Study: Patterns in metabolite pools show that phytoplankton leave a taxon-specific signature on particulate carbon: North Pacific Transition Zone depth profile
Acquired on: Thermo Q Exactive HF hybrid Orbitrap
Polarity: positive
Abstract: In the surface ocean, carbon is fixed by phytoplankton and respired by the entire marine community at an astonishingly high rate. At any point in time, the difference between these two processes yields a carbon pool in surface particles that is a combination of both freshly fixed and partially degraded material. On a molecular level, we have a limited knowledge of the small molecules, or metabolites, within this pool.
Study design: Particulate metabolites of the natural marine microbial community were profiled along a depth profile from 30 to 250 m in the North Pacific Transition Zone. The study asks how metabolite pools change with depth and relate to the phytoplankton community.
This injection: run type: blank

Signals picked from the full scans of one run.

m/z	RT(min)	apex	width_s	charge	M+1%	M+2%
270.148	2.55	7.1e4	7	-	-	-
449.265	2.55	6.0e4	10	-	-	-
302.223	2.55	5.8e4	13	-	-	-
141.139	2.55	5.7e4	11	-	-	-
75.094	2.55	5.5e4	9	-	-	-
430.037	2.55	5.2e4	8	-	-	-
316.176	2.55	5.1e4	10	-	-	-
397.166	2.55	4.5e4	6	-	-	-
433.255	2.55	4.2e4	6	-	-	-
520.355	2.55	3.9e4	6	-	-	-
272.150	2.55	3.8e4	16	-	-	-
429.023	2.55	3.6e4	5	-	-	-
284.197	2.57	2.2e5	12	1	15	-
357.968	2.57	1.9e5	11	-	-	-
398.265	2.57	8.7e4	12	-	-	-
358.234	2.57	7.5e4	11	-	-	-
339.264	2.57	7.1e4	12	-	-	-
286.213	2.57	6.3e4	12	-	-	-
288.207	2.57	5.3e4	23	-	-	-
241.943	2.57	3.9e4	7	-	-	-
204.113	2.57	3.3e4	13	-	-	-
244.133	2.59	5.5e4	184	-	-	-
430.281	2.59	3.4e4	10	-	-	-
388.197	2.60	3.9e4	36	-	-	-
119.086	2.60	3.6e4	10	-	-	-
140.071	2.60	3.3e4	15	-	-	-
89.072	2.62	1.2e5	8	-	-	-
164.093	2.62	4.2e4	17	-	-	-
336.326	2.62	3.6e4	7	-	-	-
79.022	2.63	6.4e4	12	-	-	-
155.118	2.63	3.5e4	11	-	-	-
240.123	2.63	3.2e4	8	-	-	-
298.097	2.65	7.6e4	12	-	-	-
180.077	2.65	4.8e4	12	-	-	-
274.274	2.65	3.5e4	28	-	-	-
100.051	2.65	3.4e4	13	-	-	-
126.078	2.66	8.4e4	66	-	-	-
193.144	2.66	3.4e4	15	-	-	-
158.081	2.66	3.3e4	13	-	-	-
151.092	2.68	5.4e4	14	-	-	-
